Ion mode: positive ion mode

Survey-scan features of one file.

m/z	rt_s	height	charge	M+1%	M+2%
229.158	178	1.4e1	-	-	-
102.012	178	1.4e1	-	-	-
359.218	178	1.0e1	-	-	-
100.508	178	9.1e0	-	-	-
139.959	179	5.1e0	-	-	-
111.985	179	1.2e1	-	-	-
261.992	180	8.1e0	-	-	-
141.960	180	4.7e1	-	-	-
117.938	180	1.0e1	-	-	-
130.006	181	1.2e1	-	-	-
169.974	181	8.5e0	-	-	-
275.896	181	5.1e0	-	-	-
129.957	182	6.1e0	-	-	-
139.029	184	1.2e1	-	-	-
116.976	184	7.1e0	-	-	-
102.016	184	1.8e1	-	-	-
145.931	185	1.8e1	-	-	-
111.988	185	1.4e1	-	-	-
169.979	185	8.1e0	-	-	-
231.173	186	4.3e1	-	-	-
186.956	186	3.8e1	-	-	-
110.020	186	1.1e1	-	-	-
171.994	186	9.8e0	-	-	-
116.068	187	8.1e0	-	-	-
169.979	187	8.1e0	-	-	-
229.152	187	4.5e1	-	-	-
130.007	188	1.0e1	-	-	-
112.016	188	1.1e1	-	-	-
352.177	188	7.1e0	-	-	-
129.034	189	5.1e0	-	-	-
127.967	189	5.1e0	-	-	-
100.508	190	9.1e0	-	-	-
171.991	190	1.2e1	-	-	-
195.913	191	5.1e0	-	-	-
115.966	191	1.5e1	-	-	-
169.981	191	1.2e1	-	-	-
381.181	192	5.1e0	-	-	-
130.066	193	1.9e1	-	-	-
114.970	193	1.0e1	-	-	-
158.087	195	7.1e0	-	-	-
145.938	196	1.7e1	-	-	-
117.936	196	1.2e1	-	-	-
561.240	196	4.1e1	-	-	-
111.977	197	1.7e1	-	-	-
265.142	197	1.2e1	-	-	-
130.006	197	9.1e0	-	-	-
116.976	197	7.1e0	-	-	-
359.232	198	4.1e1	-	-	-
143.039	198	1.1e1	-	-	-
114.972	200	1.0e1	-	-	-
757.207	201	3.3e1	-	-	-
171.065	201	8.1e0	-	-	-
154.991	201	7.2e0	-	-	-
625.130	201	6.1e0	-	-	-
145.933	201	1.7e1	-	-	-
111.020	202	3.2e1	-	-	-
140.994	202	7.1e0	-	-	-
145.090	202	5.1e0	-	-	-
346.228	203	1.5e1	-	-	-
321.105	203	6.8e0	-	-	-
139.958	203	5.1e0	-	-	-
190.047	203	5.7e0	-	-	-
102.016	204	1.7e1	-	-	-
115.965	204	1.5e1	-	-	-
100.508	204	1.1e1	-	-	-
172.000	204	1.0e1	-	-	-
138.975	204	6.1e0	-	-	-
139.022	204	5.1e0	-	-	-
153.128	204	5.1e0	-	-	-
259.111	204	1.0e1	-	-	-
111.519	205	6.1e0	-	-	-
435.185	205	6.1e0	-	-	-
568.114	205	1.2e1	-	-	-
102.012	205	1.1e1	-	-	-
131.966	205	6.1e0	-	-	-
149.023	205	5.1e0	-	-	-
114.970	206	1.4e1	-	-	-
111.985	207	1.8e1	-	-	-
787.249	209	2.1e1	-	-	-
117.933	209	1.1e1	-	-	-
112.962	210	1.4e1	-	-	-
102.012	210	1.1e1	-	-	-
110.019	210	1.4e1	-	-	-
112.015	211	2.0e1	-	-	-
612.153	211	1.1e1	-	-	-
115.962	211	1.0e1	-	-	-
171.992	211	9.5e0	-	-	-
117.937	212	1.3e1	-	-	-
139.025	216	1.0e1	-	-	-
142.975	216	7.1e0	-	-	-
595.137	217	9.1e0	-	-	-
563.130	217	2.7e1	-	-	-
613.132	218	3.7e1	-	-	-
680.065	218	1.4e1	-	-	-
112.962	218	1.3e1	-	-	-
564.140	218	7.1e0	-	-	-
438.189	219	2.8e1	-	-	-
693.073	219	2.8e1	-	-	-
437.170	219	1.3e1	-	-	-
171.993	219	1.3e1	-	-	-
156.963	219	8.1e0	-	-	-
111.022	219	3.0e1	-	-	-
130.004	219	1.2e1	-	-	-
143.963	219	8.1e0	-	-	-
100.506	220	7.1e0	-	-	-
145.928	221	1.7e1	-	-	-
444.205	221	1.6e1	-	-	-
157.998	221	2.2e1	-	-	-
110.016	221	1.1e1	-	-	-
449.105	222	2.7e1	-	-	-
147.047	223	2.9e1	-	-	-
126.954	223	6.1e0	-	-	-
565.144	223	6.1e0	-	-	-
130.010	223	1.6e1	-	-	-
115.965	223	1.4e1	-	-	-
112.020	224	1.3e1	-	-	-
117.958	224	1.4e1	-	-	-
138.976	224	5.1e0	-	-	-
142.967	224	5.1e0	-	-	-
141.959	226	4.6e1	-	-	-
100.512	226	1.0e1	-	-	-
111.979	227	2.0e1	-	-	-
408.181	227	2.0e1	-	-	-
102.098	227	6.1e0	-	-	-
154.979	228	1.1e1	-	-	-
265.153	228	4.2e1	-	-	-
207.062	229	6.1e0	-	-	-
156.965	229	1.5e1	-	-	-
186.959	230	4.1e1	-	-	-
111.984	230	1.6e1	-	-	-
727.193	231	2.9e1	-	-	-
100.508	231	8.9e0	-	-	-
613.133	232	4.3e1	-	-	-
634.061	232	3.8e1	-	-	-
563.136	232	3.7e1	1	38	-
608.106	232	2.7e1	-	-	-
408.204	232	2.0e1	-	-	-
154.988	234	1.4e1	-	-	-
143.958	234	1.0e1	-	-	-
100.504	234	7.1e0	-	-	-
215.076	234	1.9e1	-	-	-
112.016	235	1.5e1	-	-	-
159.967	235	1.1e1	-	-	-
169.050	236	1.8e1	-	-	-
116.977	236	6.1e0	-	-	-
111.020	237	4.3e1	-	-	-
115.962	237	8.1e0	-	-	-
186.955	237	3.8e1	-	-	-
156.967	237	1.3e1	-	-	-
110.020	238	1.5e1	-	-	-
757.216	239	4.4e1	-	-	-
157.999	239	2.5e1	-	-	-
100.510	239	8.1e0	-	-	-
140.994	239	7.1e0	-	-	-
149.958	239	5.1e0	-	-	-
130.008	240	1.2e1	-	-	-
111.521	240	5.1e0	-	-	-
353.055	241	2.6e1	-	-	-
356.068	241	1.5e1	-	-	-
435.974	242	2.6e1	-	-	-
432.000	242	1.8e1	1	33	-
207.143	242	1.0e1	-	-	-
403.257	243	1.4e1	-	-	-
115.969	243	1.2e1	-	-	-
141.961	244	4.5e1	1	14	-
112.015	244	1.3e1	-	-	-
110.020	244	1.4e1	-	-	-
433.111	245	4.5e1	-	-	-
114.971	245	1.4e1	-	-	-
139.020	245	1.0e1	-	-	-
728.193	246	3.3e1	-	-	-
130.009	246	1.3e1	-	-	-
102.014	246	1.2e1	-	-	-
787.238	246	4.1e1	-	-	-
436.013	247	3.1e1	-	-	-
611.151	247	2.2e1	-	-	-
145.929	247	1.3e1	-	-	-
139.980	248	7.1e0	-	-	-
115.964	248	1.3e1	-	-	-
143.044	248	5.1e0	-	-	-
151.039	249	3.4e1	-	-	-
431.092	249	2.6e1	-	-	-
589.280	249	9.1e0	-	-	-
159.972	249	6.1e0	-	-	-
141.054	250	1.3e1	-	-	-
130.006	250	1.0e1	-	-	-
548.149	251	3.5e1	-	-	-
330.553	251	3.1e1	-	-	-
114.966	252	1.2e1	-	-	-
111.018	253	3.6e1	-	-	-
177.054	254	1.2e1	-	-	-
139.994	254	7.1e0	-	-	-
655.191	254	2.1e1	-	-	-
186.957	255	3.8e1	-	-	-
757.215	255	1.9e1	-	-	-
237.189	256	3.5e1	-	-	-
110.017	256	1.5e1	-	-	-
111.980	256	1.4e1	-	-	-
117.934	256	9.1e0	-	-	-
112.957	257	1.2e1	-	-	-
